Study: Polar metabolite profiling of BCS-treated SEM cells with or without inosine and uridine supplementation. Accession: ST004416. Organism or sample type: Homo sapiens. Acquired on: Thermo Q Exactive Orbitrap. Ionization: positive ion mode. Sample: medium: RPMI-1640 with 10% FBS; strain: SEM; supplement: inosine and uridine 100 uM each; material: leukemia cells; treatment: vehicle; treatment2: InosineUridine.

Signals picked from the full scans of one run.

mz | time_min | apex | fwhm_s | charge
237.169 | 2.79 | 2.2e5 | 20 | -
123.092 | 2.79 | 1.8e5 | 35 | -
367.196 | 2.79 | 1.8e5 | 9 | -
208.154 | 2.79 | 1.7e5 | 13 | -
227.164 | 2.79 | 1.6e5 | 5 | -
144.982 | 2.79 | 1.6e5 | 15 | -
256.093 | 2.81 | 4.4e5 | 12 | -
294.054 | 2.81 | 4.4e5 | 30 | -
142.086 | 2.81 | 1.3e5 | 9 | -
461.358 | 2.83 | 4.7e5 | 50 | -
203.175 | 2.83 | 3.4e5 | 17 | -
206.066 | 2.83 | 3.0e5 | 12 | -
219.057 | 2.83 | 2.6e5 | 29 | -
159.113 | 2.83 | 1.7e5 | 63 | -
360.178 | 2.85 | 2.9e5 | 21 | -
104.071 | 2.85 | 2.6e5 | 39 | -
243.099 | 2.85 | 2.5e5 | 20 | -
128.071 | 2.85 | 2.0e5 | 37 | -
156.102 | 2.87 | 3.3e5 | 23 | -
139.075 | 2.87 | 2.0e5 | 29 | -
720.551 | 2.87 | 1.9e5 | 35 | -
681.481 | 2.87 | 1.8e5 | 9 | -
574.042 | 2.87 | 1.8e5 | 9 | -
277.199 | 2.87 | 1.5e5 | 40 | -
160.097 | 2.87 | 1.3e5 | 9 | -
155.081 | 2.89 | 6.1e5 | 12 | -
147.092 | 2.89 | 2.5e5 | 23 | -
203.085 | 2.89 | 1.7e5 | 12 | -
640.587 | 2.89 | 1.7e5 | 21 | -
358.207 | 2.89 | 1.7e5 | 18 | -
722.508 | 2.89 | 1.6e5 | 32 | -
851.542 | 2.89 | 1.6e5 | 26 | -
280.162 | 2.89 | 1.5e5 | 12 | -
209.102 | 2.91 | 4.9e5 | 23 | -
87.399 | 2.91 | 4.7e5 | 33 | -
128.107 | 2.91 | 3.1e5 | 37 | -
124.039 | 2.91 | 2.2e5 | 16 | -
174.113 | 2.91 | 2.2e5 | 38 | -
771.569 | 2.91 | 1.9e5 | 38 | -
799.637 | 2.91 | 1.7e5 | 18 | -
422.977 | 2.91 | 1.7e5 | 25 | -
689.558 | 2.91 | 1.5e5 | 6 | -
448.232 | 2.91 | 1.4e5 | 8 | -
502.244 | 2.91 | 1.4e5 | 21 | -
462.361 | 2.91 | 1.4e5 | 10 | -
101.071 | 2.92 | 2.8e5 | 14 | -
73.076 | 2.92 | 2.4e5 | 9 | -
89.071 | 2.92 | 1.8e5 | 7 | -
140.082 | 2.92 | 1.8e5 | 12 | -
127.050 | 2.92 | 1.8e5 | 8 | -
708.543 | 2.92 | 1.5e5 | 12 | -
273.129 | 2.92 | 1.3e5 | 5 | -
482.905 | 2.94 | 4.7e5 | 14 | -
523.956 | 2.94 | 1.5e5 | 12 | -
125.090 | 2.96 | 1.6e5 | 10 | -
232.118 | 2.96 | 1.5e5 | 12 | -
214.071 | 2.96 | 1.3e5 | 30 | -
830.540 | 2.96 | 1.3e5 | 6 | -
445.735 | 2.98 | 1.9e5 | 22 | -
188.092 | 2.98 | 1.9e5 | 17 | -
702.538 | 2.98 | 1.5e5 | 16 | -
280.100 | 2.98 | 1.4e5 | 14 | -
797.586 | 2.98 | 1.3e5 | 20 | -
204.123 | 2.98 | 1.3e5 | 7 | -
445.936 | 3.00 | 3.7e5 | 31 | -
313.102 | 3.00 | 3.1e5 | 16 | -
384.295 | 3.00 | 1.5e5 | 38 | -
192.087 | 3.00 | 1.4e5 | 12 | -
479.945 | 3.02 | 5.6e5 | 30 | 1
139.050 | 3.02 | 4.9e5 | 28 | -
195.077 | 3.02 | 3.9e5 | 21 | -
445.727 | 3.02 | 2.9e5 | 28 | -
487.005 | 3.02 | 2.8e5 | 15 | -
721.505 | 3.02 | 2.6e5 | 21 | -
213.098 | 3.02 | 2.1e5 | 61 | -
815.696 | 3.02 | 1.6e5 | 18 | -
74.060 | 3.02 | 1.1e5 | 10 | -
121.040 | 3.04 | 5.3e5 | 24 | -
446.003 | 3.04 | 4.7e5 | 48 | -
428.951 | 3.04 | 3.4e5 | 32 | -
446.019 | 3.04 | 2.9e5 | 41 | -
576.411 | 3.04 | 2.6e5 | 82 | -
394.353 | 3.04 | 1.7e5 | 41 | -
513.319 | 3.04 | 1.5e5 | 9 | -
102.055 | 3.06 | 5.8e5 | 10 | -
737.435 | 3.06 | 1.3e5 | 26 | -
446.028 | 3.08 | 1.9e5 | 13 | -
217.071 | 3.08 | 1.9e5 | 12 | -
214.091 | 3.08 | 1.5e5 | 45 | -
310.110 | 3.08 | 1.5e5 | 61 | -
71.939 | 3.10 | 3.5e5 | 31 | -
449.981 | 3.10 | 2.1e5 | 38 | -
824.483 | 3.10 | 1.7e5 | 24 | -
350.326 | 3.10 | 1.1e5 | 63 | -
447.941 | 3.12 | 1.5e5 | 33 | -
368.264 | 3.12 | 1.3e5 | 16 | -
782.974 | 3.12 | 1.2e5 | 20 | -
230.248 | 3.12 | 1.2e5 | 36 | -
147.080 | 3.12 | 1.1e5 | 23 | -
202.107 | 3.14 | 3.7e5 | 47 | -
